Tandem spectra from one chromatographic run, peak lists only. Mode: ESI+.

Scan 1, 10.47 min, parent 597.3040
{"m_z": [82.067,99.122,104.093,217.009,272.707,319.062,343.789,371.204,384.795,436.141,461.450,551.402,580.370,597.299],
 "abundance": [49.0,49.0,52.8,60.4,100.0,47.2,83.0,49.0,56.6,54.7,56.6,54.7,64.2,83.0]}

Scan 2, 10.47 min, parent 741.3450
{"m_z": [267.138,279.065,387.205,407.948,459.318,473.213,524.215,643.168,655.251,678.216,679.535,698.571,736.961,741.346],
 "abundance": [9.7,7.6,7.1,7.4,7.9,8.5,8.8,7.6,8.5,7.6,10.0,13.8,9.7,100.0]}

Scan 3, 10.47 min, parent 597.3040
{"m_z": [117.090,188.102,269.075,281.101,319.221,395.205,413.186,425.252,481.322,511.301,553.377,562.434,576.363,579.526],
 "abundance": [52.0,56.0,50.0,52.0,82.0,60.0,66.0,52.0,80.0,60.0,100.0,48.0,68.0,48.0]}

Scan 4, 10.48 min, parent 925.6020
{"m_z": [354.243,585.260,647.262,716.178,781.298,809.352,853.576,863.449,879.881,890.752,898.795,907.869,914.263,925.602],
 "abundance": [6.2,6.5,9.6,9.0,7.3,13.0,8.7,6.8,15.0,11.6,9.6,6.5,7.3,100.0]}

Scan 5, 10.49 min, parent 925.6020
{"m_z": [117.961,567.354,661.582,665.831,704.992,769.891,772.361,795.568,810.956,853.419,876.433,890.041,902.154,908.979],
 "abundance": [21.8,22.8,34.6,25.7,20.8,24.7,32.7,50.5,30.7,24.7,54.4,24.7,100.0,33.6]}

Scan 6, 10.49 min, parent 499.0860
{"m_z": [96.092,218.917,262.160,282.112,327.272,333.107,364.907,372.103,395.182,431.265,458.171,459.304,474.294,481.255],
 "abundance": [38.2,37.1,28.1,21.4,41.6,40.4,25.9,27.0,30.3,39.3,33.7,100.0,25.9,28.1]}

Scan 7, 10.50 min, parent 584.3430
{"m_z": [217.052,254.240,270.212,317.189,343.217,371.231,421.229,441.268,493.193,496.415,518.272,524.998,543.304,552.354],
 "abundance": [56.2,100.0,43.8,95.8,50.0,56.2,52.1,93.7,97.9,43.8,43.8,52.1,58.3,52.1]}

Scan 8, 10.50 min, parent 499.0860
{"m_z": [155.007,217.101,233.095,235.148,244.935,297.070,327.726,359.212,397.195,417.375,424.308,427.232,469.123,470.107],
 "abundance": [40.6,36.0,32.8,43.8,34.4,100.0,93.8,32.8,56.3,39.1,40.6,34.4,57.8,45.3]}

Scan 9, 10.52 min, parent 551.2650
{"m_z": [123.123,147.067,177.163,212.161,239.238,262.192,335.215,422.754,437.197,438.201,465.283,469.080,479.271,480.257],
 "abundance": [53.9,36.8,35.5,35.5,35.5,35.5,36.8,39.5,52.6,38.2,39.5,72.4,100.0,48.7]}

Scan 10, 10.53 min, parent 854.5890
{"m_z": [203.032,302.891,527.928,669.617,708.416,772.822,810.153,824.077,824.219,836.552,837.923,842.970,850.461,854.595],
 "abundance": [3.8,9.9,4.5,3.4,4.7,5.1,4.7,3.6,10.4,4.0,5.3,7.8,4.0,100.0]}

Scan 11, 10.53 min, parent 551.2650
{"m_z": [139.151,235.199,240.142,279.115,279.237,304.991,309.135,358.091,384.169,407.231,420.354,456.280,479.268,493.371],
 "abundance": [34.7,62.7,38.7,68.0,46.7,50.7,33.3,48.0,34.7,32.0,41.3,42.7,100.0,41.3]}

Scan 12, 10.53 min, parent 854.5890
{"m_z": [97.073,158.948,197.090,527.284,530.735,597.072,608.330,668.283,697.047,733.168,790.996,795.556,837.422,854.584],
 "abundance": [4.9,5.1,5.3,10.4,5.7,4.9,5.1,4.9,8.2,6.8,11.0,4.9,6.3,100.0]}

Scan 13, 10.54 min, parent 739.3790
{"m_z": [283.145,319.129,418.148,429.145,454.926,467.902,521.389,540.909,581.009,609.273,646.366,658.339,658.951,659.436],
 "abundance": [42.4,100.0,33.9,66.1,39.0,30.5,42.4,67.8,35.6,30.5,39.0,61.0,30.5,32.2]}

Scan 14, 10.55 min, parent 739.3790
{"m_z": [207.068,267.064,324.227,333.229,483.169,512.929,526.307,549.840,616.931,657.085,693.383,698.035,709.458,739.389],
 "abundance": [4.3,3.4,2.9,2.5,9.7,3.4,2.5,3.9,2.7,2.5,2.9,2.7,3.5,100.0]}

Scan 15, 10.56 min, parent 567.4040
{"m_z": [193.130,202.070,205.131,239.151,240.151,295.193,295.211,295.221,451.279,455.463,486.962,495.297,522.173,549.380],
 "abundance": [7.4,8.5,6.2,13.6,17.8,17.7,100.0,22.7,8.5,5.7,9.2,5.7,6.9,6.4]}

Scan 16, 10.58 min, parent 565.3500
{"m_z": [132.991,262.159,308.027,309.945,331.237,334.208,354.055,439.316,484.347,502.385,503.094,525.259,541.850,543.336],
 "abundance": [26.1,31.8,32.9,31.8,69.3,27.3,31.8,55.7,27.3,100.0,30.7,30.7,96.6,48.9]}

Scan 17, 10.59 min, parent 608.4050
{"m_z": [176.107,187.105,216.852,281.060,320.783,358.100,389.727,393.794,408.049,419.219,445.823,449.329,507.752,532.877],
 "abundance": [61.8,100.0,54.5,50.9,89.0,45.4,47.3,40.0,45.4,43.6,50.9,56.3,40.0,40.0]}

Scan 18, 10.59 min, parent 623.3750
{"m_z": [213.106,264.136,273.234,293.224,306.290,337.215,366.180,368.195,433.300,497.222,500.276,503.441,504.758,577.372],
 "abundance": [72.3,53.2,83.0,100.0,57.5,68.1,87.3,61.7,78.7,49.0,55.3,53.2,59.6,80.8]}

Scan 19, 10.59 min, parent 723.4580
{"m_z": [89.061,133.089,191.062,213.164,239.128,254.287,465.218,488.212,540.162,573.179,578.822,620.050,715.037,723.462],
 "abundance": [6.6,6.3,6.0,8.4,7.8,7.5,6.3,6.9,7.5,6.0,6.3,8.4,13.8,100.0]}

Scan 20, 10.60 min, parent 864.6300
{"m_z": [133.095,177.108,177.126,196.131,199.094,213.228,301.277,417.483,665.781,847.595,848.630,849.587,858.739,864.628],
 "abundance": [8.3,10.1,13.7,11.1,8.5,12.7,15.2,8.5,15.8,11.6,10.3,9.3,9.3,100.0]}

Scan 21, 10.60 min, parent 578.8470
{"m_z": [99.987,150.095,152.107,253.140,278.145,301.079,354.946,417.250,451.216,466.703,534.339,538.341,549.358,562.346],
 "abundance": [69.2,55.8,36.5,44.2,75.0,46.1,57.7,50.0,53.9,100.0,50.0,38.5,67.3,38.5]}

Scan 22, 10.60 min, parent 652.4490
{"m_z": [80.956,100.114,144.066,295.147,319.132,398.163,468.293,547.350,552.280,606.265,611.238,630.436,635.480,652.454],
 "abundance": [5.7,6.7,5.3,5.1,5.3,5.7,6.2,17.0,6.7,5.7,8.3,5.1,5.7,100.0]}

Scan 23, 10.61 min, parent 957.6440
{"m_z": [329.137,389.173,474.298,493.555,577.286,671.843,871.585,873.680,882.965,935.738,938.226,939.641,947.171,957.645],
 "abundance": [7.1,6.9,4.6,4.3,7.2,4.1,8.9,5.2,14.9,4.8,5.2,4.8,4.5,100.0]}

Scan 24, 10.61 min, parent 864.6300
{"m_z": [133.086,257.258,265.159,382.272,715.513,780.263,780.926,783.710,822.205,847.589,847.620,849.222,849.913,864.632],
 "abundance": [12.6,7.3,4.1,14.0,4.4,4.3,8.3,4.3,4.4,5.5,25.7,4.3,5.3,100.0]}

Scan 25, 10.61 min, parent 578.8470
{"m_z": [59.053,133.068,139.911,301.080,302.080,305.258,311.256,410.899,424.769,466.286,475.013,490.017,541.012,544.282],
 "abundance": [77.8,93.3,55.5,95.5,60.0,48.9,64.4,73.3,51.1,82.2,100.0,53.3,57.8,71.1]}

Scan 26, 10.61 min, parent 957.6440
{"m_z": [449.251,517.248,540.636,627.489,683.012,841.716,870.687,871.656,875.224,889.161,900.413,903.121,916.979,944.093],
 "abundance": [75.5,44.9,61.2,69.4,73.5,44.9,49.0,61.2,49.0,65.3,53.1,53.1,100.0,71.4]}

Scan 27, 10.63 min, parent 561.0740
{"m_z": [124.076,175.151,232.116,291.130,311.201,321.219,340.282,373.253,377.667,383.217,452.772,507.369,539.343,543.350],
 "abundance": [20.8,22.5,20.8,27.5,29.2,63.4,25.0,63.4,85.0,27.5,35.0,23.3,100.0,21.7]}

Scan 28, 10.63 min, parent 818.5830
{"m_z": [59.050,87.049,115.080,117.097,157.129,175.132,175.143,203.134,233.184,273.200,435.297,462.963,694.301,818.588],
 "abundance": [20.2,28.6,10.4,88.2,10.1,53.1,9.1,8.4,9.2,18.2,10.9,12.3,12.9,100.0]}

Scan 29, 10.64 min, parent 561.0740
{"m_z": [51.028,134.087,137.064,219.181,333.875,392.317,393.248,438.314,443.935,447.241,459.277,461.334,506.347,543.377],
 "abundance": [29.3,40.0,52.0,100.0,33.3,37.3,33.3,46.7,34.7,34.7,29.3,52.0,36.0,73.3]}

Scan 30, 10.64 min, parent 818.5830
{"m_z": [117.090,175.140,193.157,221.145,233.175,349.277,541.326,697.079,737.000,751.366,777.966,800.610,804.752,818.583],
 "abundance": [47.2,100.0,10.0,9.4,33.3,13.5,7.5,9.1,9.1,10.2,11.9,10.0,9.7,40.4]}

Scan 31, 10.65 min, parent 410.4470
{"m_z": [91.056,141.977,184.023,200.988,209.088,215.145,223.126,251.126,257.089,270.312,288.134,295.114,311.214,371.178],
 "abundance": [44.9,49.3,66.7,37.7,33.3,42.0,47.8,33.3,82.6,40.6,43.5,68.1,100.0,59.4]}

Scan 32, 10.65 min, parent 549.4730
{"m_z": [180.182,222.181,274.182,283.163,306.260,317.215,387.300,401.280,454.313,463.268,508.266,513.246,513.477,531.491],
 "abundance": [21.7,22.4,34.3,18.9,18.2,30.8,19.6,25.2,25.0,28.0,18.9,19.6,30.1,100.0]}

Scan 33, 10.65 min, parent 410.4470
{"m_z": [106.072,143.989,172.995,174.999,175.016,179.070,240.846,257.086,287.130,293.179,343.223,376.283,390.754,393.254],
 "abundance": [36.6,56.3,100.0,54.9,33.8,33.8,46.5,36.6,53.5,54.9,52.1,35.2,46.5,49.3]}

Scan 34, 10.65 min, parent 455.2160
{"m_z": [110.113,184.889,197.127,201.032,236.241,245.122,296.293,364.208,367.241,373.177,414.231,415.196,419.336,439.272],
 "abundance": [93.3,38.7,32.0,28.0,28.0,44.0,33.3,37.3,34.7,100.0,40.0,33.3,33.3,33.3]}

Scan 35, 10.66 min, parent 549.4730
{"m_z": [110.099,117.098,121.065,175.134,231.210,240.103,256.272,264.977,421.169,431.323,443.298,447.389,507.281,531.496],
 "abundance": [28.6,44.9,35.8,32.7,31.7,77.6,39.8,33.7,42.9,31.7,52.1,32.7,38.8,100.0]}

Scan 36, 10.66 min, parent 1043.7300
{"m_z": [507.284,727.037,738.500,835.699,863.194,868.957,875.271,885.259,901.738,961.349,1007.265,1024.889,1030.784,1043.717],
 "abundance": [5.6,6.4,7.9,3.9,8.0,5.1,8.5,2.9,2.8,4.3,2.9,3.2,2.8,100.0]}

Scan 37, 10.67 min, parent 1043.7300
{"m_z": [504.837,532.271,726.840,758.215,829.735,863.747,935.476,968.839,1024.558,1028.029,1028.619,1030.109,1032.326,1043.716],
 "abundance": [2.7,4.2,2.3,4.5,3.2,2.5,3.9,3.6,3.9,3.1,3.9,2.8,5.2,100.0]}

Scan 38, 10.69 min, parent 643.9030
{"m_z": [109.114,131.077,133.084,317.171,327.676,361.196,373.906,447.079,506.345,547.350,557.365,600.359,604.983,643.902],
 "abundance": [38.7,20.9,22.8,20.3,41.8,23.4,27.7,25.8,16.6,17.2,17.2,17.8,19.1,100.0]}

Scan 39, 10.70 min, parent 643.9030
{"m_z": [193.129,230.072,262.204,282.148,328.010,373.215,378.941,385.184,404.912,449.191,452.841,487.332,503.368,565.263],
 "abundance": [35.0,43.3,51.6,43.3,46.7,41.7,40.0,45.0,40.0,38.3,100.0,50.0,38.3,90.0]}

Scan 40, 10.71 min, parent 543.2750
{"m_z": [185.150,277.209,353.243,378.224,379.160,380.151,399.730,420.843,442.815,485.338,503.281,503.302,503.982,534.117],
 "abundance": [53.2,46.8,63.8,42.5,48.9,95.8,44.7,48.9,55.3,57.4,44.7,100.0,51.0,51.0]}

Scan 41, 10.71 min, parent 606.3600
{"m_z": [245.147,285.283,331.698,365.057,405.242,439.034,440.252,441.070,503.933,538.380,549.310,566.411,567.265,574.381],
 "abundance": [82.5,63.2,59.6,36.8,36.8,45.6,38.6,36.8,40.4,36.8,43.9,100.0,40.4,43.9]}

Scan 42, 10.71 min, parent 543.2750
{"m_z": [151.150,183.148,207.079,279.209,346.818,368.890,425.319,429.103,444.284,445.343,452.796,462.144,473.290,503.280],
 "abundance": [33.7,24.1,42.2,30.1,41.0,100.0,28.9,33.7,53.0,28.9,26.5,25.3,45.8,27.7]}

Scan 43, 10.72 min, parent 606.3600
{"m_z": [80.949,148.102,157.059,177.030,191.135,275.160,278.167,299.291,451.161,456.970,471.369,503.105,545.370,566.982],
 "abundance": [52.5,75.0,100.0,62.5,52.5,62.5,55.0,72.5,82.5,55.0,52.5,67.5,67.5,90.0]}

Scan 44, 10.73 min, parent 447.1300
{"m_z": [73.045,129.070,136.052,151.138,153.007,164.898,209.155,248.170,249.180,304.231,307.239,319.806,335.208,373.175],
 "abundance": [44.2,61.5,46.1,65.4,44.2,53.9,57.7,53.9,46.1,51.9,100.0,48.1,67.3,46.1]}

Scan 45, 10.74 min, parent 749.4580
{"m_z": [263.205,294.925,375.228,423.247,463.256,510.866,562.602,595.281,626.933,632.431,664.479,691.438,699.237,740.397],
 "abundance": [50.0,47.9,77.1,79.2,50.0,56.3,77.1,100.0,50.0,54.2,64.6,50.0,50.0,52.1]}

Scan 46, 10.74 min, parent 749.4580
{"m_z": [359.927,385.188,388.009,398.248,484.467,493.986,557.398,575.482,646.059,653.329,668.014,692.847,735.433,749.467],
 "abundance": [4.6,3.5,3.7,6.5,3.9,3.7,8.9,3.9,3.5,4.6,5.5,4.2,5.4,100.0]}

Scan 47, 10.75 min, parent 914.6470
{"m_z": [433.710,435.717,592.846,632.315,755.338,764.650,776.163,820.692,825.103,834.061,850.676,859.078,877.178,914.635],
 "abundance": [4.2,8.0,4.6,15.0,6.3,4.9,4.4,4.6,4.6,4.4,4.7,8.5,5.3,100.0]}

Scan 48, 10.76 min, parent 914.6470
{"m_z": [305.204,358.195,369.135,609.786,643.289,696.367,713.699,832.976,871.714,876.776,878.346,901.224,910.097,914.659],
 "abundance": [13.4,5.9,5.9,9.8,8.8,9.5,6.6,11.8,14.8,11.8,7.9,7.9,6.9,100.0]}

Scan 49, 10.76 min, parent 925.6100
{"m_z": [210.117,365.220,371.238,429.267,437.170,614.443,692.342,703.466,757.285,758.391,862.744,879.806,918.451,925.623],
 "abundance": [6.9,6.6,5.3,4.8,5.6,5.6,7.1,5.1,5.6,7.4,5.1,5.8,6.1,100.0]}

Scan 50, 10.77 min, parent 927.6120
{"m_z": [140.072,480.557,517.038,620.324,629.278,661.191,696.460,811.439,820.403,823.390,833.761,862.417,911.478,927.617],
 "abundance": [3.9,3.7,3.9,4.1,3.9,8.3,4.1,8.8,3.9,4.3,5.5,7.7,3.9,100.0]}

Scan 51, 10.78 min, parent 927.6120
{"m_z": [64.975,320.129,501.199,555.073,589.038,628.854,787.418,794.171,798.620,806.273,851.151,900.191,906.816,927.619],
 "abundance": [6.3,5.8,9.7,6.3,6.0,7.1,6.8,7.6,7.9,5.8,8.1,8.6,10.2,100.0]}

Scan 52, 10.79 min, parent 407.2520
{"m_z": [71.086,83.086,109.097,111.115,149.026,167.014,167.031,177.152,184.102,197.013,198.139,223.104,367.243,389.291],
 "abundance": [5.7,6.8,5.0,15.6,100.0,6.6,8.3,6.4,4.6,7.7,5.9,5.3,8.8,5.7]}

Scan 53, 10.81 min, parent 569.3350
{"m_z": [89.064,133.086,157.108,177.108,191.151,237.228,250.029,262.130,317.084,385.180,428.787,459.422,478.175,533.347],
 "abundance": [63.2,91.0,33.3,48.3,26.4,43.7,100.0,52.9,28.7,72.0,29.9,34.5,31.0,46.0]}

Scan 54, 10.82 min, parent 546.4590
{"m_z": [166.935,209.126,304.235,317.209,348.981,377.808,379.167,418.367,431.273,442.111,464.151,479.157,493.468,528.499],
 "abundance": [46.5,56.3,47.9,88.7,56.3,40.9,56.3,39.4,100.0,49.3,39.4,40.9,49.3,43.7]}

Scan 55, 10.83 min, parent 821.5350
{"m_z": [123.948,309.233,412.968,433.082,451.209,459.350,461.187,477.579,572.288,637.401,638.876,652.470,804.520,821.531],
 "abundance": [6.2,6.2,7.0,10.8,10.3,6.2,7.0,6.4,7.0,9.3,9.8,8.8,10.0,100.0]}

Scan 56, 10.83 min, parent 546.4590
{"m_z": [130.060,296.866,304.173,305.013,328.282,345.277,358.953,362.219,386.291,419.279,443.237,482.270,505.372,546.456],
 "abundance": [37.3,89.5,44.8,38.8,35.8,35.8,37.3,100.0,38.8,34.3,41.8,38.8,41.8,56.7]}

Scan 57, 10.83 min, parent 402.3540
{"m_z": [101.071,121.103,163.043,165.042,175.153,247.101,277.059,301.219,325.201,361.167,362.319,367.432,384.294,384.335],
 "abundance": [53.0,73.5,49.0,59.2,100.0,49.0,49.0,57.1,73.5,81.6,55.1,51.0,77.5,81.3]}

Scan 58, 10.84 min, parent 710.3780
{"m_z": [105.074,120.076,230.085,268.121,296.130,298.141,347.146,426.935,432.264,457.506,639.797,692.480,692.614,695.856],
 "abundance": [100.0,64.9,78.4,91.9,48.7,59.5,59.5,89.2,67.6,67.6,59.5,64.9,54.1,56.8]}

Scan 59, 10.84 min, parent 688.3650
{"m_z": [167.065,295.152,325.163,375.204,385.187,453.058,482.186,491.776,501.115,503.310,504.974,629.970,635.855,660.385],
 "abundance": [43.5,93.5,58.7,100.0,56.5,50.0,52.2,60.9,91.3,47.8,63.0,45.7,50.0,52.2]}

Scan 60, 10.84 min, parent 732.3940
{"m_z": [226.011,267.271,349.265,437.205,445.309,455.124,527.101,561.194,563.998,580.143,588.534,609.348,719.380,732.399],
 "abundance": [3.7,3.7,4.0,3.2,3.7,7.3,3.9,3.5,4.4,3.3,6.9,3.2,3.6,100.0]}

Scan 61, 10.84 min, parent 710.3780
{"m_z": [134.093,185.018,190.003,263.236,277.141,291.224,305.142,347.069,574.404,606.993,644.353,662.394,669.211,697.463],
 "abundance": [32.5,25.3,48.2,26.5,25.3,38.6,32.5,26.5,39.8,53.0,100.0,38.6,32.5,30.1]}

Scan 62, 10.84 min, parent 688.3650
{"m_z": [83.047,301.096,305.096,330.289,340.868,355.302,361.161,515.292,561.052,563.197,572.699,661.418,661.448,679.409],
 "abundance": [20.7,38.0,24.8,23.1,27.3,21.5,22.3,24.0,22.3,46.3,100.0,24.8,24.8,23.1]}

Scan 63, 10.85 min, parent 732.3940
{"m_z": [237.225,302.185,433.223,485.741,501.109,529.437,578.841,641.457,650.816,660.185,674.359,705.783,706.289,715.183],
 "abundance": [60.0,57.5,85.0,57.5,80.0,67.5,75.0,60.0,100.0,90.0,62.5,60.0,65.0,62.5]}

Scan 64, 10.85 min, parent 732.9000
{"m_z": [175.097,303.152,343.225,413.257,491.344,501.110,507.305,609.954,618.994,622.687,652.224,659.427,704.770,732.910],
 "abundance": [5.9,5.9,4.5,8.2,5.9,7.1,4.6,4.5,10.6,4.6,5.0,5.6,11.5,100.0]}

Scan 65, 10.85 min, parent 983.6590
{"m_z": [214.924,325.299,449.377,740.701,789.729,790.068,854.612,866.765,937.786,943.772,966.521,977.126,982.007,983.668],
 "abundance": [6.0,10.2,19.4,12.3,6.3,6.0,6.5,7.6,6.3,11.8,11.3,8.9,12.3,100.0]}

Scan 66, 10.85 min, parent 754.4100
{"m_z": [158.126,385.176,397.217,550.324,553.003,580.882,581.886,621.316,665.536,708.299,735.694,739.745,740.229,754.418],
 "abundance": [4.6,4.2,5.3,7.6,7.6,5.1,4.6,4.6,4.6,5.7,4.9,4.8,4.4,100.0]}

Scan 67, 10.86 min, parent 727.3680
{"m_z": [253.158,259.134,287.185,359.160,391.775,466.760,571.264,582.246,646.926,664.336,666.879,688.136,717.764,727.367],
 "abundance": [9.5,6.1,7.4,6.4,7.2,8.4,6.1,8.7,12.8,6.6,9.7,6.1,7.2,100.0]}

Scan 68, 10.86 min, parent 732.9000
{"m_z": [204.973,311.158,401.161,481.281,495.746,564.044,566.357,611.017,616.434,642.175,676.860,714.551,724.257,732.891],
 "abundance": [17.9,14.8,14.3,12.3,14.3,12.8,14.3,12.8,12.3,13.3,15.8,21.0,23.0,100.0]}

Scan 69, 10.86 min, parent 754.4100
{"m_z": [133.090,223.137,233.176,385.176,388.199,403.318,407.301,415.103,426.126,469.759,632.980,651.131,659.307,754.411],
 "abundance": [10.7,10.7,7.8,12.3,7.8,7.8,7.4,9.1,13.9,6.8,9.7,7.8,10.3,100.0]}

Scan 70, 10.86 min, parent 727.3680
{"m_z": [105.068,224.160,305.168,488.070,551.235,555.624,571.141,575.260,589.057,593.304,599.374,638.273,712.178,727.370],
 "abundance": [11.3,6.0,4.5,4.5,8.3,4.1,4.3,4.3,9.6,11.7,4.5,8.6,4.5,100.0]}

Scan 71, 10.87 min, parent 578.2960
{"m_z": [115.078,161.096,259.171,289.161,350.823,353.179,449.313,481.271,517.790,532.836,533.388,537.328,541.841,547.897],
 "abundance": [56.9,100.0,31.6,41.8,41.8,69.6,38.0,50.6,32.9,41.8,79.7,34.2,62.0,73.4]}

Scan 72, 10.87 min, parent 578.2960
{"m_z": [90.065,217.084,251.228,301.083,307.179,335.058,375.252,419.238,477.355,532.125,532.340,542.408,553.067,576.686],
 "abundance": [42.6,74.0,44.4,100.0,46.3,46.3,44.4,96.3,42.6,55.5,53.7,83.3,53.7,44.4]}

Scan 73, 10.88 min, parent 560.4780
{"m_z": [163.147,166.092,201.174,244.800,309.158,311.260,343.189,365.251,438.157,507.461,524.490,538.776,542.495,544.501],
 "abundance": [22.1,19.4,16.2,31.3,16.7,16.7,22.1,32.9,29.7,20.0,20.5,23.7,100.0,21.6]}

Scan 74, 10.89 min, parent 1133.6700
{"m_z": [252.284,574.879,801.662,857.604,862.001,919.265,957.744,988.256,1011.076,1041.946,1057.932,1092.919,1096.508,1124.619],
 "abundance": [100.0,34.6,40.4,42.3,53.9,34.6,40.4,36.5,34.6,38.4,48.1,71.1,38.4,40.4]}

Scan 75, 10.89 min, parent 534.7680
{"m_z": [173.054,250.815,257.119,352.358,352.379,363.245,363.298,385.179,411.824,412.951,419.302,425.250,453.787,499.320],
 "abundance": [14.8,13.7,16.9,100.0,47.9,18.5,20.0,24.8,36.4,13.2,13.7,14.8,23.7,13.2]}

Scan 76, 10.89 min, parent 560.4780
{"m_z": [109.109,137.131,151.156,367.326,386.352,438.164,507.503,525.408,525.483,542.479,542.498,543.508,544.212,550.724],
 "abundance": [12.3,14.1,23.2,15.9,12.3,12.0,17.0,13.8,13.0,39.9,100.0,24.6,12.0,12.0]}

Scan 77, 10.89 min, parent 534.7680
{"m_z": [303.160,316.106,319.805,343.255,352.350,352.362,352.378,379.794,380.836,390.305,419.331,463.255,474.178,495.265],
 "abundance": [36.8,41.5,46.3,45.1,28.3,68.8,100.0,27.3,36.8,39.2,40.4,29.7,35.6,27.3]}

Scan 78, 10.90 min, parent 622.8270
{"m_z": [169.083,184.032,264.196,274.123,289.179,419.731,434.380,479.239,517.794,524.327,533.453,536.753,539.374,570.475],
 "abundance": [26.3,40.8,26.3,32.9,34.2,39.5,100.0,50.0,42.1,32.9,28.9,40.8,28.9,53.9]}

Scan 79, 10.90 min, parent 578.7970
{"m_z": [124.120,137.103,268.067,322.167,374.662,386.187,414.796,415.315,437.202,503.339,507.367,519.282,533.329,534.874],
 "abundance": [52.5,100.0,22.8,23.8,23.8,28.7,22.8,23.8,25.8,29.7,23.8,27.7,28.7,26.7]}

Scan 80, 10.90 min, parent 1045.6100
{"m_z": [353.181,531.264,575.001,720.366,751.150,767.957,872.500,872.640,959.878,995.254,1004.969,1024.883,1038.188,1041.933],
 "abundance": [76.9,42.3,48.1,48.1,44.2,40.4,40.4,96.2,38.5,42.3,53.8,65.4,100.0,44.2]}

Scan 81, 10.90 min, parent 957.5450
{"m_z": [578.320,586.344,616.566,656.644,694.246,821.417,837.183,895.976,907.804,940.525,942.294,949.011,953.156,957.532],
 "abundance": [2.5,2.2,3.6,2.1,3.1,2.1,2.9,3.6,3.9,2.2,2.8,3.9,2.5,100.0]}

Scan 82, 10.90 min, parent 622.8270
{"m_z": [116.082,184.103,316.182,335.190,401.160,411.712,419.208,433.267,438.964,467.142,497.382,563.315,582.985,609.023],
 "abundance": [49.0,44.9,49.0,67.3,46.9,40.8,40.8,55.1,71.4,57.2,42.9,46.9,100.0,71.4]}

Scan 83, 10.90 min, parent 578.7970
{"m_z": [142.942,189.022,202.172,210.075,300.284,350.214,391.200,420.227,497.465,521.346,525.774,539.211,539.271,562.409],
 "abundance": [100.0,81.1,64.9,97.3,75.7,89.2,73.0,75.7,67.6,81.1,78.4,94.6,59.5,64.9]}

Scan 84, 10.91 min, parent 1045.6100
{"m_z": [545.259,724.128,777.131,904.799,916.260,954.055,961.861,965.252,987.270,1002.135,1011.355,1013.481,1036.291,1040.075],
 "abundance": [36.4,45.5,36.4,49.1,52.7,34.6,36.4,43.6,100.0,43.6,36.4,74.5,50.9,43.6]}

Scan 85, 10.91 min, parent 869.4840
{"m_z": [257.140,369.225,479.245,616.439,654.329,676.296,681.324,755.358,756.052,767.935,783.202,810.043,848.073,869.485],
 "abundance": [3.0,2.6,2.5,3.7,7.2,2.8,2.4,2.8,3.3,2.4,2.5,2.8,3.4,100.0]}

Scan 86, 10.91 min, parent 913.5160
{"m_z": [415.201,453.444,521.558,648.138,681.317,689.791,728.205,751.094,868.252,886.434,904.920,913.510],
 "abundance": [2.6,4.0,2.9,2.5,4.0,2.7,2.0,2.1,2.1,5.9,2.9,100.0]}

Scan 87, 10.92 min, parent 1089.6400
{"m_z": [369.160,459.084,479.304,751.474,765.365,799.404,799.443,810.926,852.717,890.006,929.796,1008.803,1058.277,1077.046],
 "abundance": [32.2,39.0,54.2,35.6,52.5,61.0,32.2,100.0,33.9,33.9,49.2,57.6,57.6,35.6]}

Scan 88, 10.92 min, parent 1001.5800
{"m_z": [373.328,469.002,660.365,694.451,740.941,847.624,910.641,933.983,981.923,984.041,985.326,988.442,991.198,1001.588],
 "abundance": [6.8,12.6,5.9,8.1,5.2,6.1,5.9,5.5,6.5,9.6,13.7,6.5,6.3,100.0]}

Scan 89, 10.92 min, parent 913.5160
{"m_z": [171.060,357.726,432.767,482.312,619.201,740.810,756.349,778.710,867.162,872.213,873.456,899.849,905.495,913.529],
 "abundance": [3.7,5.1,3.9,16.5,4.4,4.4,4.4,4.6,8.7,6.0,4.8,7.1,4.4,100.0]}

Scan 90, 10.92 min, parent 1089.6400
{"m_z": [238.127,469.271,477.745,601.349,665.373,699.472,895.924,897.974,972.857,1004.025,1009.996,1071.080,1073.566,1075.599],
 "abundance": [73.8,54.8,47.6,57.1,100.0,80.9,50.0,66.7,47.6,59.5,64.3,54.8,73.8,69.0]}

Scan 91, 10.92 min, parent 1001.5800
{"m_z": [191.146,201.945,556.293,653.211,746.559,801.475,825.152,830.779,862.127,888.226,913.250,970.504,970.793,992.976],
 "abundance": [57.2,42.9,35.7,39.3,37.5,35.7,42.9,42.9,42.9,92.8,100.0,39.3,44.7,44.7]}

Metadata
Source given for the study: cover crops
Preparation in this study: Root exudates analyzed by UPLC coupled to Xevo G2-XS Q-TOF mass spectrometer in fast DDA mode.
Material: root exudate
Title: CoverCrop RootExudates LCMS/MS DDA
